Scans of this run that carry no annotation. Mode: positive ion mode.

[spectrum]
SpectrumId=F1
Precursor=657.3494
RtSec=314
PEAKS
[109.1011, 156]
[125.0949, 317]
[127.0734, 122]
[161.0983, 141]
[171.1008, 182]
[189.1112, 266]
[225.1135, 161]
[227.1267, 999]
[245.1373, 126]
[397.2158, 373]
[415.2321, 410]
[416.2328, 214]
[451.2312, 362]
[453.2535, 139]
[455.3529, 122]
[467.2679, 141]
[469.2455, 905]
[470.2325, 114]
[621.3300, 251]
[621.3937, 144]
[622.3243, 118]
[639.3335, 414]
[640.3409, 191]
[654.3373, 174]
[654.4306, 144]
[655.3290, 195]
[655.4089, 150]
[657.3593, 251]

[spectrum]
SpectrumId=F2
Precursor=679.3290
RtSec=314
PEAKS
[99.0485, 136]
[153.0927, 80]
[184.0740, 306]
[195.1051, 93]
[211.0964, 104]
[211.1681, 78]
[227.1293, 227]
[245.1386, 119]
[263.2065, 88]
[281.0888, 75]
[301.1092, 84]
[335.2184, 95]
[365.1996, 89]
[383.2076, 117]
[397.2351, 175]
[417.2436, 73]
[427.3217, 65]
[437.2171, 119]
[437.2491, 65]
[488.3146, 117]
[491.2280, 129]
[492.2264, 114]
[563.2932, 99]
[571.3721, 67]
[675.4073, 84]
[677.3787, 334]
[677.4492, 300]
[679.3326, 999]

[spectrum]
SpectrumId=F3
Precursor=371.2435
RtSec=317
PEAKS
[97.1042, 166]
[106.0873, 138]
[127.1105, 349]
[135.1246, 97]
[137.1308, 90]
[145.1034, 173]
[161.1322, 180]
[189.1018, 124]
[195.1004, 111]
[219.1670, 97]
[227.1246, 159]
[235.0918, 86]
[243.0911, 104]
[248.1200, 118]
[249.0665, 104]
[250.9783, 142]
[263.0804, 100]
[269.2659, 200]
[279.2323, 97]
[311.1248, 97]
[328.1689, 100]
[342.1744, 86]
[356.2140, 97]
[357.2245, 90]
[363.2312, 135]
[369.2027, 249]
[369.2546, 356]
[371.2445, 999]

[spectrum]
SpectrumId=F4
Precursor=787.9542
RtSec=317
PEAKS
[152.1083, 170]
[155.1081, 143]
[175.1087, 146]
[183.1066, 153]
[242.1154, 280]
[245.1358, 166]
[265.0408, 170]
[270.1754, 200]
[275.1417, 173]
[341.1844, 216]
[350.2042, 589]
[355.2300, 250]
[360.1889, 999]
[361.1807, 283]
[445.2469, 476]
[446.2491, 193]
[451.2858, 156]
[507.3221, 160]
[591.4080, 156]
[601.3456, 176]
[681.3929, 210]
[690.3683, 310]
[690.4327, 153]
[691.3802, 280]
[784.4742, 363]
[785.4269, 296]
[785.4777, 216]
[786.4393, 146]

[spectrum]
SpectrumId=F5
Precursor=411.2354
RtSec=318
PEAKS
[140.1093, 61]
[149.0872, 78]
[163.0710, 76]
[175.1146, 68]
[175.1642, 57]
[179.0349, 70]
[179.0766, 63]
[181.1197, 82]
[185.1336, 68]
[191.1414, 93]
[192.0776, 78]
[202.1473, 74]
[204.1029, 70]
[205.1185, 57]
[221.0780, 57]
[251.1436, 76]
[254.1998, 65]
[257.0446, 129]
[267.2391, 59]
[303.1091, 57]
[309.2773, 59]
[317.2006, 61]
[365.1711, 72]
[391.1216, 70]
[400.2050, 59]
[405.2241, 59]
[409.2511, 68]
[411.2350, 999]

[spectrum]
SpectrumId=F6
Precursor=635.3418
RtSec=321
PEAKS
[119.0887, 42]
[127.0737, 45]
[133.1032, 50]
[147.1149, 47]
[211.0926, 55]
[228.1417, 54]
[249.1074, 103]
[250.1115, 65]
[267.1549, 51]
[285.1117, 45]
[321.1698, 50]
[321.2058, 48]
[323.1214, 48]
[345.6767, 43]
[363.2228, 51]
[379.2218, 66]
[384.7216, 42]
[417.2309, 42]
[447.2338, 87]
[448.2274, 43]
[475.2299, 72]
[476.2283, 54]
[614.3491, 45]
[621.4204, 42]
[632.3621, 92]
[633.3599, 264]
[633.4221, 113]
[635.3381, 999]

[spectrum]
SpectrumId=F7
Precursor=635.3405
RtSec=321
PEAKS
[135.0837, 38]
[159.1192, 46]
[173.1347, 33]
[205.1324, 31]
[227.1275, 64]
[231.0976, 35]
[249.1093, 31]
[317.2111, 42]
[324.1882, 36]
[333.1767, 52]
[337.2314, 35]
[363.2382, 31]
[365.2346, 50]
[393.2273, 37]
[425.2476, 32]
[447.2513, 39]
[448.2477, 36]
[475.2285, 50]
[519.3405, 38]
[615.3442, 37]
[618.3367, 33]
[621.4114, 40]
[632.3318, 67]
[632.3960, 78]
[633.3618, 271]
[633.4175, 120]
[633.4706, 35]
[635.3411, 999]

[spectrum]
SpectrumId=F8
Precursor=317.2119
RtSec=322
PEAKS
[109.1004, 59]
[111.1121, 92]
[123.0864, 62]
[133.0854, 55]
[137.1378, 57]
[139.0780, 94]
[151.1057, 59]
[158.1048, 62]
[159.0806, 55]
[168.0807, 66]
[172.1389, 55]
[197.1320, 55]
[203.1079, 57]
[204.1020, 59]
[213.1673, 109]
[227.1351, 64]
[245.0740, 55]
[253.2003, 84]
[256.2671, 60]
[257.2105, 57]
[263.2345, 107]
[271.2022, 66]
[273.2312, 90]
[279.2322, 57]
[285.1507, 103]
[299.1962, 60]
[315.1964, 86]
[317.2125, 999]

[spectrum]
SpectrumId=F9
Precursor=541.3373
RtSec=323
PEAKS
[109.1030, 370]
[125.0966, 269]
[143.1041, 352]
[147.1146, 238]
[163.1129, 189]
[171.1033, 286]
[179.1058, 229]
[189.1113, 295]
[197.1290, 220]
[227.1297, 379]
[235.1712, 194]
[249.1512, 189]
[329.2017, 224]
[353.2300, 343]
[354.2328, 339]
[369.2298, 603]
[399.2367, 999]
[400.2376, 594]
[503.3401, 343]
[521.3516, 392]
[523.3373, 343]
[527.3375, 220]
[535.8411, 216]
[538.3456, 185]
[538.4305, 238]
[539.2918, 242]
[539.3224, 352]
[541.3439, 876]

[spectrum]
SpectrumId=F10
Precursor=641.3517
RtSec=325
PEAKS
[121.1023, 91]
[135.0863, 97]
[143.1061, 90]
[153.0983, 88]
[163.1119, 256]
[171.1264, 86]
[189.1078, 205]
[191.1054, 86]
[209.1180, 129]
[227.0571, 93]
[227.1278, 999]
[228.1309, 164]
[229.1401, 95]
[245.1377, 137]
[283.1547, 91]
[349.2077, 93]
[397.2234, 347]
[398.2255, 113]
[399.2363, 146]
[415.2331, 295]
[453.2453, 472]
[454.2496, 124]
[529.3150, 93]
[623.3488, 439]
[624.3434, 340]
[638.3376, 88]
[639.3564, 244]
[639.4389, 130]

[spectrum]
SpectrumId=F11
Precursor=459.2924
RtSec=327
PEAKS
[81.0706, 15]
[107.0547, 17]
[123.0822, 19]
[125.0969, 18]
[135.1158, 17]
[151.0351, 16]
[173.0841, 17]
[175.1488, 31]
[198.1369, 15]
[203.1303, 19]
[249.1555, 23]
[275.1541, 14]
[281.1829, 14]
[287.1989, 15]
[351.2039, 18]
[361.2502, 16]
[384.1761, 14]
[405.2251, 15]
[411.3739, 18]
[439.3507, 20]
[441.2644, 21]
[441.2987, 21]
[441.3504, 20]
[457.2292, 33]
[457.2557, 29]
[457.3003, 29]
[457.3406, 15]
[459.2920, 999]

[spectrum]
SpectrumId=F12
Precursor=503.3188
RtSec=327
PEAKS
[85.0653, 14]
[98.1032, 14]
[135.1154, 18]
[137.1005, 13]
[157.0994, 16]
[193.1650, 14]
[197.1153, 13]
[215.1463, 14]
[221.0936, 12]
[235.1370, 24]
[243.0474, 17]
[247.1337, 13]
[279.1138, 17]
[307.1733, 15]
[345.2003, 21]
[348.1837, 17]
[380.1922, 12]
[389.2046, 17]
[430.7315, 15]
[465.3161, 24]
[482.3381, 14]
[483.4097, 13]
[500.3159, 12]
[500.3620, 20]
[501.2780, 128]
[501.3129, 83]
[501.3690, 22]
[503.3192, 999]

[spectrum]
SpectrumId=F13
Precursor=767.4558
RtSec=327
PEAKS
[143.0990, 53]
[148.0896, 38]
[187.1103, 39]
[227.1277, 79]
[291.1928, 41]
[292.2131, 44]
[293.2077, 76]
[335.2105, 41]
[353.2455, 42]
[368.2037, 46]
[400.2526, 45]
[415.2314, 51]
[421.2259, 38]
[483.2983, 40]
[497.3585, 45]
[511.3386, 71]
[512.3560, 45]
[577.3215, 57]
[580.3530, 50]
[603.3384, 44]
[693.4404, 39]
[735.4597, 41]
[749.4319, 52]
[751.4590, 42]
[764.3950, 83]
[764.4686, 100]
[765.4343, 259]
[767.4518, 999]

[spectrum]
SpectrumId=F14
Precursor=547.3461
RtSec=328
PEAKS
[123.0797, 13]
[137.0966, 8]
[227.1689, 8]
[241.1498, 11]
[249.1378, 8]
[250.1460, 8]
[265.2625, 9]
[289.1883, 9]
[291.1945, 17]
[305.1746, 13]
[315.1996, 10]
[317.2507, 13]
[345.2056, 12]
[374.2023, 10]
[376.1956, 10]
[471.2840, 12]
[473.2910, 9]
[481.2688, 8]
[485.3310, 9]
[511.3402, 10]
[527.3051, 11]
[543.2824, 11]
[544.3215, 18]
[544.3607, 13]
[544.4069, 9]
[545.3434, 149]
[545.4031, 12]
[547.3474, 999]

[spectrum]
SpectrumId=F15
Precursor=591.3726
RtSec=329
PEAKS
[89.0612, 15]
[138.0897, 22]
[139.0084, 14]
[154.0849, 22]
[175.1115, 15]
[193.1329, 17]
[203.1133, 14]
[227.1284, 32]
[275.1310, 17]
[305.2118, 16]
[333.1613, 23]
[382.2358, 14]
[383.2084, 16]
[401.2342, 29]
[405.2269, 16]
[410.3292, 48]
[411.3571, 17]
[428.3398, 36]
[441.2602, 14]
[453.2498, 28]
[571.3375, 18]
[572.3693, 18]
[588.3110, 27]
[588.3620, 26]
[588.3935, 44]
[589.3335, 116]
[589.3937, 55]
[591.3708, 999]

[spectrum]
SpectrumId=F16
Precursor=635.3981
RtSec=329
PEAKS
[93.0678, 22]
[110.0703, 16]
[121.0979, 18]
[128.0647, 17]
[137.1039, 15]
[145.0976, 18]
[167.1056, 19]
[191.0952, 24]
[223.1372, 16]
[227.1325, 44]
[243.1645, 18]
[249.1829, 24]
[273.1631, 16]
[333.2076, 16]
[349.2367, 16]
[391.2319, 20]
[401.2034, 18]
[408.7256, 16]
[415.2339, 17]
[437.2516, 18]
[447.2220, 18]
[567.3672, 18]
[573.3395, 16]
[593.3549, 18]
[632.3859, 27]
[633.3647, 144]
[633.4254, 42]
[635.3971, 999]

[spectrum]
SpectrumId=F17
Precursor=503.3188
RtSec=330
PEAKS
[121.0963, 22]
[151.0766, 19]
[155.0842, 26]
[177.1222, 19]
[185.0818, 16]
[187.1452, 23]
[195.1196, 23]
[205.1603, 17]
[223.1301, 27]
[235.0843, 28]
[235.1260, 19]
[249.1456, 15]
[250.1453, 24]
[273.1348, 20]
[309.2189, 16]
[329.1980, 25]
[333.1999, 17]
[345.2054, 34]
[361.2738, 38]
[367.1773, 18]
[393.1658, 16]
[457.3242, 17]
[467.2800, 16]
[485.2909, 16]
[485.3457, 21]
[500.3049, 34]
[501.3148, 149]
[503.3194, 999]

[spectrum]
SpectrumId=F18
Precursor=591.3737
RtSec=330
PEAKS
[138.0907, 33]
[175.0742, 24]
[224.0830, 20]
[227.1022, 24]
[227.1325, 20]
[275.1252, 45]
[323.1819, 23]
[323.2242, 30]
[333.2027, 21]
[399.2359, 24]
[400.2467, 24]
[401.2263, 38]
[410.3281, 60]
[415.2386, 25]
[416.2344, 19]
[417.2099, 19]
[428.3377, 44]
[448.3191, 20]
[465.2596, 19]
[503.2999, 24]
[545.3550, 22]
[571.3519, 27]
[575.3196, 44]
[588.3810, 36]
[588.4169, 32]
[589.3350, 100]
[589.4103, 95]
[591.3715, 999]

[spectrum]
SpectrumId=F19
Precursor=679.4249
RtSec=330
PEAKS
[83.0886, 49]
[137.0929, 44]
[159.1178, 40]
[163.1122, 43]
[165.0681, 45]
[227.1819, 41]
[241.1945, 49]
[267.1172, 40]
[311.1854, 38]
[337.2440, 44]
[365.1904, 42]
[385.2620, 37]
[424.3186, 39]
[475.3528, 36]
[485.3056, 38]
[495.2650, 36]
[547.2993, 38]
[617.3755, 42]
[625.3501, 36]
[643.4175, 38]
[647.3780, 58]
[659.4145, 57]
[659.4509, 36]
[676.3330, 51]
[676.3738, 47]
[677.3879, 252]
[677.5083, 36]
[679.4231, 999]

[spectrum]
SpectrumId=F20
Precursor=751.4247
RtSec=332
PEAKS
[125.0912, 92]
[175.1049, 90]
[184.0745, 97]
[185.0767, 87]
[189.1201, 101]
[203.1061, 106]
[227.1284, 196]
[241.0890, 90]
[245.1342, 117]
[269.2191, 81]
[274.1529, 92]
[280.1934, 81]
[335.2288, 122]
[352.2203, 94]
[369.2165, 131]
[387.2534, 90]
[391.2551, 108]
[437.1980, 90]
[448.3306, 94]
[508.7382, 83]
[559.3316, 83]
[577.3442, 83]
[651.3640, 83]
[671.4320, 115]
[747.5002, 134]
[748.4359, 175]
[749.4039, 601]
[751.4221, 999]

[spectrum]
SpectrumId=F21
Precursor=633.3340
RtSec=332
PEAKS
[153.0879, 303]
[167.1031, 256]
[171.0952, 220]
[175.1162, 410]
[193.1305, 268]
[199.1365, 363]
[201.1613, 238]
[235.1264, 226]
[239.0583, 280]
[265.1441, 262]
[291.1920, 256]
[345.2115, 232]
[393.2100, 268]
[421.2643, 226]
[447.2183, 280]
[453.2407, 238]
[505.2843, 262]
[534.3151, 274]
[587.3538, 256]
[597.3741, 226]
[629.4371, 250]
[630.3587, 500]
[630.4022, 268]
[630.4567, 630]
[631.3215, 470]
[631.3603, 725]
[631.4194, 833]
[633.3264, 999]

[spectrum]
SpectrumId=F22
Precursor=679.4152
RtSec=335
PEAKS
[134.1064, 20]
[184.0714, 74]
[191.1050, 19]
[221.1068, 21]
[227.1259, 41]
[331.1818, 19]
[334.2072, 21]
[363.2134, 19]
[409.3026, 22]
[439.2850, 25]
[453.2400, 20]
[469.2539, 23]
[477.3016, 20]
[484.3152, 19]
[489.2591, 21]
[491.2675, 32]
[491.3126, 75]
[492.3204, 58]
[493.3274, 21]
[498.3438, 23]
[507.1903, 24]
[568.3586, 20]
[641.3939, 27]
[661.4108, 22]
[665.4158, 22]
[676.4039, 47]
[677.3459, 121]
[679.4194, 999]

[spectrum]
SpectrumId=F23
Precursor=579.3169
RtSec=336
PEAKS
[99.0429, 71]
[135.1154, 73]
[161.0672, 69]
[167.1056, 85]
[179.0821, 71]
[193.1221, 81]
[229.1245, 79]
[261.1438, 85]
[267.1550, 112]
[275.1255, 309]
[277.0896, 71]
[291.1936, 122]
[335.1828, 77]
[337.1733, 73]
[361.2052, 69]
[373.1902, 97]
[385.2735, 83]
[391.2019, 219]
[403.2108, 83]
[417.2653, 87]
[435.2453, 69]
[545.3168, 136]
[558.3474, 75]
[560.3504, 77]
[576.3510, 282]
[576.4377, 69]
[577.3349, 999]
[579.3224, 826]

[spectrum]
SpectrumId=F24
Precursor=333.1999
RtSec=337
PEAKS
[81.0733, 96]
[99.0760, 69]
[119.0518, 120]
[142.1236, 78]
[162.1564, 93]
[170.0769, 60]
[183.0731, 84]
[185.0794, 117]
[201.1656, 144]
[204.0813, 84]
[214.1392, 75]
[217.1431, 57]
[226.1231, 84]
[233.1515, 66]
[234.0521, 117]
[248.1157, 108]
[253.2529, 66]
[261.0749, 75]
[287.1716, 69]
[289.0846, 72]
[310.6714, 99]
[314.2758, 60]
[316.2268, 57]
[316.2926, 69]
[323.6811, 72]
[331.1882, 456]
[331.2370, 84]
[333.2026, 999]

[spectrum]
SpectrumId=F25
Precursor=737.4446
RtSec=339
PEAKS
[95.0536, 55]
[147.0816, 59]
[173.0823, 55]
[199.1732, 55]
[205.1241, 55]
[225.1068, 61]
[227.1257, 100]
[233.1518, 70]
[251.1318, 55]
[277.1709, 78]
[287.2003, 65]
[293.2025, 59]
[358.2165, 56]
[391.1687, 58]
[398.7194, 58]
[435.2893, 58]
[488.3058, 55]
[575.3180, 75]
[705.4582, 79]
[719.3907, 70]
[733.4166, 67]
[734.3974, 62]
[734.4537, 175]
[735.3672, 134]
[735.4335, 498]
[735.4741, 390]
[735.5833, 61]
[737.4370, 999]

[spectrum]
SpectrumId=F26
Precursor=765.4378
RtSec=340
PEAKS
[93.0671, 44]
[109.1019, 52]
[114.0634, 42]
[165.0907, 62]
[190.1214, 59]
[193.1240, 49]
[203.1375, 43]
[227.0520, 43]
[227.1262, 70]
[231.0508, 55]
[251.0461, 40]
[291.1921, 69]
[299.1715, 40]
[330.1782, 44]
[343.2191, 40]
[541.2406, 43]
[573.2794, 49]
[577.3139, 74]
[579.3544, 59]
[645.3893, 41]
[704.3970, 79]
[704.4647, 52]
[761.4127, 48]
[761.4651, 58]
[762.3669, 42]
[762.4408, 62]
[763.4282, 153]
[765.4372, 999]

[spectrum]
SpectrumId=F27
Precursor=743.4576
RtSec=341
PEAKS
[125.0951, 234]
[151.1081, 223]
[193.1211, 212]
[209.1515, 212]
[211.1349, 186]
[227.1271, 999]
[228.1305, 398]
[275.2016, 302]
[293.2133, 189]
[397.2173, 423]
[399.2317, 243]
[415.2333, 725]
[437.2530, 265]
[519.3378, 217]
[551.3185, 198]
[555.3433, 443]
[569.3287, 745]
[570.3276, 198]
[587.3444, 229]
[607.3779, 240]
[707.4427, 500]
[708.4393, 223]
[725.4338, 220]
[726.4577, 209]
[740.3774, 356]
[740.4486, 418]
[741.4108, 539]
[741.4547, 364]

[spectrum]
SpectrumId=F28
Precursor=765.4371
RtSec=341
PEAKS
[135.0831, 56]
[149.1344, 47]
[165.0931, 47]
[171.0805, 50]
[189.1183, 47]
[197.1168, 66]
[207.0981, 48]
[211.1292, 56]
[245.1348, 47]
[275.2000, 63]
[283.1035, 54]
[311.1587, 50]
[325.1922, 63]
[351.2086, 52]
[435.2384, 51]
[437.2018, 66]
[441.2047, 48]
[577.3427, 146]
[579.2657, 59]
[579.3539, 71]
[649.3885, 60]
[731.4379, 60]
[761.3375, 60]
[762.4459, 161]
[763.3980, 180]
[763.4456, 221]
[763.4877, 158]
[765.4397, 999]

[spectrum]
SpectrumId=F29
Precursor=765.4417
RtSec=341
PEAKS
[125.0938, 46]
[137.0977, 54]
[181.1244, 32]
[184.0740, 45]
[191.1177, 36]
[195.1280, 42]
[227.1342, 30]
[293.2323, 36]
[403.2256, 33]
[415.2486, 33]
[437.2011, 35]
[445.2183, 49]
[470.2490, 33]
[498.2690, 34]
[566.3561, 42]
[577.3246, 37]
[579.3565, 43]
[595.3220, 57]
[607.3184, 32]
[635.3415, 30]
[761.3865, 37]
[761.4313, 41]
[762.3416, 39]
[762.3862, 45]
[762.4346, 51]
[762.4822, 59]
[763.4433, 245]
[765.4396, 999]

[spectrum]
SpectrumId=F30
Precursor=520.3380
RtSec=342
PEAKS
[109.0638, 86]
[119.0861, 86]
[125.0000, 153]
[125.0606, 76]
[126.0698, 111]
[135.0806, 76]
[182.1320, 79]
[184.0737, 999]
[185.0707, 153]
[185.1003, 109]
[221.1278, 84]
[275.1966, 106]
[289.1396, 106]
[359.1845, 89]
[439.3232, 79]
[459.3174, 99]
[463.2929, 109]
[479.2003, 126]
[500.3028, 101]
[501.3230, 86]
[502.3259, 96]
[503.3062, 106]
[505.3253, 79]
[517.3103, 335]
[517.3788, 353]
[518.3264, 294]
[518.4009, 96]
[520.3350, 686]

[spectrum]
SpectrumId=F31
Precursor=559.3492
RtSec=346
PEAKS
[97.0286, 134]
[115.0385, 44]
[121.1029, 34]
[127.0378, 145]
[145.0488, 105]
[181.0507, 63]
[241.0704, 557]
[242.0754, 80]
[259.0807, 999]
[260.0862, 195]
[345.1998, 31]
[541.3372, 66]
[557.3068, 43]

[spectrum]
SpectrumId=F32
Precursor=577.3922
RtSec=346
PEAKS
[125.0971, 33]
[127.0385, 39]
[135.1163, 24]
[145.0463, 27]
[227.1275, 19]
[241.0696, 73]
[247.2417, 37]
[259.0793, 536]
[260.0777, 25]
[261.0879, 34]
[265.2578, 37]
[277.0882, 106]
[278.0924, 18]
[283.2629, 207]
[284.2646, 73]
[523.3302, 17]
[557.3060, 24]
[575.3510, 93]
[577.3903, 999]

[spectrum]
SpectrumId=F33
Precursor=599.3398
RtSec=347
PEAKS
[89.0616, 35]
[107.0831, 18]
[177.1152, 35]
[183.1084, 18]
[185.0456, 37]
[191.1440, 20]
[221.1421, 24]
[229.2123, 23]
[239.1469, 18]
[255.0826, 41]
[273.0983, 22]
[273.2451, 18]
[299.0692, 54]
[324.2604, 19]
[339.2257, 36]
[404.3025, 19]
[443.3122, 20]
[485.3096, 122]
[486.3140, 64]
[517.3706, 33]
[555.3498, 146]
[556.3553, 57]
[557.3549, 20]
[563.4015, 20]
[581.3918, 26]
[596.3574, 20]
[597.3416, 43]
[599.3416, 999]

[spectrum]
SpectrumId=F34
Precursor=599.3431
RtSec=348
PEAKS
[89.0613, 27]
[99.0443, 19]
[133.0848, 31]
[177.1153, 23]
[193.1229, 18]
[227.1207, 22]
[255.0802, 34]
[259.0759, 35]
[273.0945, 32]
[299.0740, 63]
[323.2606, 60]
[339.2181, 24]
[381.2221, 22]
[435.3020, 18]
[439.2631, 20]
[446.1962, 19]
[451.3030, 30]
[459.2970, 18]
[485.3108, 186]
[486.3138, 63]
[511.3550, 19]
[517.3648, 79]
[555.3502, 122]
[556.3591, 60]
[563.3810, 19]
[597.3477, 54]
[597.4186, 28]
[599.3403, 999]

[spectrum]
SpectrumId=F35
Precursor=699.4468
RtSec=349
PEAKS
[147.1170, 74]
[149.1383, 107]
[165.1263, 72]
[167.1021, 128]
[197.1138, 83]
[227.0590, 70]
[259.1658, 72]
[275.2036, 87]
[281.1679, 68]
[369.2732, 81]
[373.2213, 87]
[407.2929, 124]
[415.2276, 74]
[423.2039, 120]
[429.2594, 74]
[447.2810, 98]
[463.2335, 100]
[519.2164, 72]
[540.2822, 78]
[605.4295, 104]
[606.4205, 96]
[661.4375, 91]
[663.4182, 96]
[696.3632, 70]
[696.4144, 115]
[697.4263, 553]
[697.4694, 222]
[699.4402, 999]

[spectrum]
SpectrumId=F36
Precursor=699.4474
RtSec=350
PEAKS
[95.0870, 75]
[101.0574, 128]
[115.0403, 89]
[133.0841, 94]
[159.1010, 96]
[185.1315, 73]
[227.1318, 118]
[275.1747, 68]
[309.1689, 102]
[377.2267, 68]
[401.2383, 66]
[419.2645, 80]
[491.3211, 69]
[513.2722, 87]
[539.2803, 116]
[540.2891, 68]
[557.3169, 94]
[605.4199, 235]
[606.4393, 78]
[654.3737, 85]
[681.4516, 71]
[682.4035, 68]
[685.4172, 94]
[695.4169, 96]
[696.3766, 130]
[696.4418, 160]
[697.4243, 406]
[699.4440, 999]

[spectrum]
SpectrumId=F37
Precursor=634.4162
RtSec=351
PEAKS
[142.0850, 147]
[143.0864, 49]
[151.1104, 52]
[154.0853, 376]
[215.1471, 45]
[227.1214, 54]
[283.1567, 44]
[397.2150, 67]
[424.3407, 59]
[436.3441, 67]
[437.3539, 62]
[443.2627, 47]
[454.3544, 999]
[455.3568, 265]
[456.3606, 62]
[472.3636, 164]
[473.3640, 66]
[613.3827, 111]
[615.3857, 46]
[616.3992, 129]
[617.4036, 83]
[631.2833, 47]
[631.3469, 201]
[631.4188, 192]
[632.3357, 71]
[632.3685, 99]
[632.4366, 95]
[634.4147, 71]

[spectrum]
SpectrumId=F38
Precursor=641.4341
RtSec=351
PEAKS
[133.0997, 241]
[137.1365, 329]
[143.1072, 146]
[169.0950, 146]
[197.1282, 156]
[223.1323, 182]
[227.1258, 146]
[227.2020, 176]
[265.1593, 182]
[299.1469, 160]
[307.2052, 202]
[387.2334, 182]
[403.2191, 143]
[433.3112, 156]
[453.2660, 140]
[467.2855, 185]
[561.3814, 185]
[561.4146, 143]
[562.3954, 221]
[579.3999, 182]
[621.3705, 140]
[622.4094, 143]
[623.4263, 403]
[624.4357, 312]
[627.3970, 146]
[638.3933, 140]
[639.3965, 999]
[641.4272, 459]

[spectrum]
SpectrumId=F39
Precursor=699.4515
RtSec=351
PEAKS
[101.0599, 68]
[119.0818, 83]
[157.0842, 84]
[179.1049, 81]
[185.0891, 84]
[227.1283, 107]
[261.1238, 68]
[311.2347, 59]
[326.2097, 94]
[333.1992, 58]
[370.2383, 64]
[433.2572, 76]
[513.2748, 61]
[538.3430, 64]
[595.3549, 84]
[605.4261, 175]
[621.3970, 79]
[679.3770, 58]
[679.4083, 58]
[679.4478, 119]
[681.4182, 59]
[681.4591, 68]
[683.3792, 79]
[683.4315, 74]
[696.3470, 69]
[696.4107, 173]
[697.4261, 393]
[699.4465, 999]

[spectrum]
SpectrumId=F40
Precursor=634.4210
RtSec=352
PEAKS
[123.1138, 90]
[142.0860, 400]
[154.0871, 643]
[155.0884, 109]
[161.0934, 111]
[175.1143, 143]
[177.0938, 123]
[223.1335, 116]
[228.1851, 83]
[249.1435, 90]
[277.0865, 125]
[395.2391, 111]
[397.2446, 113]
[424.3415, 79]
[436.3468, 83]
[442.2545, 99]
[453.2647, 88]
[454.3530, 999]
[455.3568, 520]
[472.3572, 284]
[474.3406, 92]
[499.2556, 90]
[536.3296, 111]
[616.4037, 171]
[631.3582, 278]
[631.4190, 213]
[632.3763, 201]
[632.4285, 136]

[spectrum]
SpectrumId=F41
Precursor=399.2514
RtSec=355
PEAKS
[83.0878, 88]
[101.0928, 94]
[109.0905, 40]
[119.0853, 54]
[125.0661, 62]
[125.0937, 47]
[143.0165, 49]
[143.0631, 43]
[155.0380, 41]
[187.0402, 40]
[189.1302, 46]
[199.0729, 999]
[232.0994, 44]
[251.1975, 41]
[254.0708, 47]
[286.1753, 43]
[296.2990, 57]
[299.1627, 821]
[300.1662, 87]
[319.1548, 41]
[325.7055, 43]
[329.1046, 41]
[355.2180, 49]
[366.9959, 44]
[381.2913, 50]
[397.2549, 137]
[397.3292, 41]
[399.2523, 867]

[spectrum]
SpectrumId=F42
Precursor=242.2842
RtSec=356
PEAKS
[99.0451, 62]
[111.1168, 78]
[122.9133, 49]
[125.0918, 68]
[127.0416, 81]
[135.1133, 68]
[139.1192, 62]
[141.1248, 68]
[200.0842, 52]
[200.1043, 86]
[242.2857, 999]

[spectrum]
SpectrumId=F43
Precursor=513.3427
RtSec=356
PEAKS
[81.0710, 56]
[105.0719, 53]
[131.0869, 50]
[153.0922, 41]
[155.1071, 64]
[160.1178, 38]
[189.1187, 36]
[203.0568, 57]
[223.1230, 38]
[225.1129, 84]
[227.1296, 39]
[299.0676, 40]
[310.2064, 37]
[325.2088, 42]
[329.2220, 37]
[343.2501, 39]
[371.2461, 52]
[373.2237, 69]
[394.2314, 38]
[468.3075, 48]
[477.3716, 37]
[493.3317, 57]
[499.3175, 41]
[510.3463, 75]
[511.2830, 65]
[511.3394, 273]
[511.7575, 37]
[513.3429, 999]

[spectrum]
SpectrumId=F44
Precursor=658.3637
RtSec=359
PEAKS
[105.0705, 135]
[133.0896, 192]
[161.1025, 85]
[171.1128, 125]
[225.1290, 105]
[247.0893, 97]
[251.1854, 103]
[299.2042, 91]
[321.2484, 93]
[351.2220, 109]
[449.3059, 192]
[451.3083, 161]
[467.3102, 188]
[468.3201, 97]
[567.3009, 89]
[603.4135, 198]
[621.4059, 109]
[637.4080, 101]
[639.4365, 133]
[643.4189, 107]
[655.2915, 121]
[655.4081, 327]
[655.4581, 169]
[655.8492, 107]
[655.8840, 109]
[656.3851, 341]
[656.4283, 157]
[658.3662, 999]

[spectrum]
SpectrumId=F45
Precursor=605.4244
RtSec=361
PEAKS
[85.0252, 52]
[101.0690, 56]
[133.0880, 91]
[135.0959, 57]
[175.1527, 59]
[177.1127, 93]
[189.1139, 57]
[193.1286, 88]
[214.0109, 54]
[221.1431, 62]
[222.1421, 61]
[243.1385, 67]
[245.1379, 79]
[255.1055, 54]
[279.1115, 56]
[345.2359, 54]
[419.2647, 83]
[427.3740, 54]
[437.7378, 62]
[504.7843, 72]
[513.9050, 62]
[557.3485, 83]
[571.3855, 81]
[585.3351, 69]
[591.4011, 61]
[602.3694, 200]
[603.4073, 787]
[605.4233, 999]

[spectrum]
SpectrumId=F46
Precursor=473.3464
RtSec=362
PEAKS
[87.0430, 87]
[93.0724, 46]
[105.0693, 45]
[109.0624, 52]
[109.0999, 58]
[131.0876, 46]
[139.0739, 68]
[139.1076, 56]
[145.0990, 52]
[169.1216, 48]
[175.1082, 46]
[215.0992, 48]
[225.2193, 51]
[275.1191, 51]
[299.2517, 48]
[309.1452, 45]
[335.2270, 45]
[339.1597, 51]
[355.2157, 46]
[375.2093, 56]
[427.3515, 52]
[455.3117, 51]
[458.3264, 55]
[459.3097, 58]
[467.2892, 49]
[471.2504, 53]
[471.3300, 596]
[473.3460, 999]

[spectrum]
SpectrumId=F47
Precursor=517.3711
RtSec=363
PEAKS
[89.0587, 38]
[141.0925, 38]
[166.0869, 37]
[175.0939, 38]
[175.1489, 52]
[184.0736, 40]
[187.1367, 48]
[223.1740, 52]
[227.1285, 48]
[227.1980, 52]
[237.2186, 62]
[242.2732, 37]
[245.1303, 71]
[274.7979, 36]
[279.1653, 36]
[311.2000, 36]
[311.2572, 48]
[318.1816, 44]
[327.2032, 38]
[370.2125, 38]
[481.2188, 39]
[481.3542, 141]
[499.3005, 59]
[499.3331, 62]
[514.3607, 65]
[515.3002, 100]
[515.3588, 639]
[517.3740, 999]

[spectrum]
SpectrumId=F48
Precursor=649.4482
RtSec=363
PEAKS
[133.0918, 37]
[137.1297, 30]
[147.1153, 28]
[163.0222, 26]
[175.1059, 24]
[213.1063, 47]
[231.1199, 32]
[275.2006, 28]
[309.2464, 22]
[311.1808, 25]
[349.1694, 30]
[367.1567, 28]
[378.2290, 27]
[409.7133, 22]
[453.3340, 23]
[463.2984, 25]
[489.3226, 32]
[498.2845, 23]
[548.6495, 24]
[631.3765, 43]
[635.3813, 43]
[646.3699, 24]
[646.4146, 64]
[646.4885, 25]
[646.8800, 27]
[647.3335, 74]
[647.4253, 282]
[649.4485, 999]

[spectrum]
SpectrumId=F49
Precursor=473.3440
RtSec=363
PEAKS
[85.1094, 42]
[97.0643, 32]
[105.0701, 40]
[109.0674, 34]
[123.0798, 47]
[139.0327, 34]
[143.0773, 33]
[147.1173, 53]
[167.1100, 34]
[173.1312, 66]
[183.1045, 54]
[206.1555, 37]
[217.0913, 33]
[221.0958, 39]
[223.1445, 32]
[232.2211, 32]
[246.9882, 32]
[273.1085, 33]
[293.1335, 38]
[297.1866, 34]
[347.2110, 33]
[359.2623, 40]
[367.7093, 33]
[456.3249, 34]
[470.2835, 37]
[471.2681, 75]
[471.3311, 473]
[473.3431, 999]

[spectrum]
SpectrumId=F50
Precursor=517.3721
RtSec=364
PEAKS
[85.0317, 20]
[125.0915, 22]
[145.1004, 17]
[181.0816, 22]
[184.0703, 38]
[209.1543, 18]
[227.1291, 59]
[231.0968, 21]
[243.1481, 17]
[245.1272, 20]
[247.1045, 18]
[311.2565, 25]
[317.1980, 20]
[411.1344, 17]
[418.2198, 20]
[433.2583, 22]
[442.3216, 20]
[480.3070, 20]
[481.3546, 35]
[482.3503, 52]
[499.3500, 31]
[499.4058, 18]
[501.3291, 23]
[514.3533, 38]
[514.8080, 18]
[515.3012, 73]
[515.3561, 350]
[517.3704, 999]

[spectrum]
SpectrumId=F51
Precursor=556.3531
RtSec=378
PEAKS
[80.0551, 17]
[85.1018, 22]
[89.0601, 112]
[102.0703, 14]
[113.1338, 14]
[117.0898, 27]
[133.0854, 87]
[134.0885, 13]
[155.0995, 21]
[177.1125, 80]
[199.1232, 18]
[210.1164, 13]
[219.1187, 14]
[221.1364, 32]
[254.1422, 13]
[265.1639, 15]
[272.1983, 16]
[371.2241, 78]
[461.2649, 14]
[539.4149, 16]
[545.3557, 14]
[545.8670, 13]
[546.3634, 25]
[553.3488, 86]
[553.4412, 19]
[553.8467, 65]
[554.3686, 55]
[556.3507, 999]
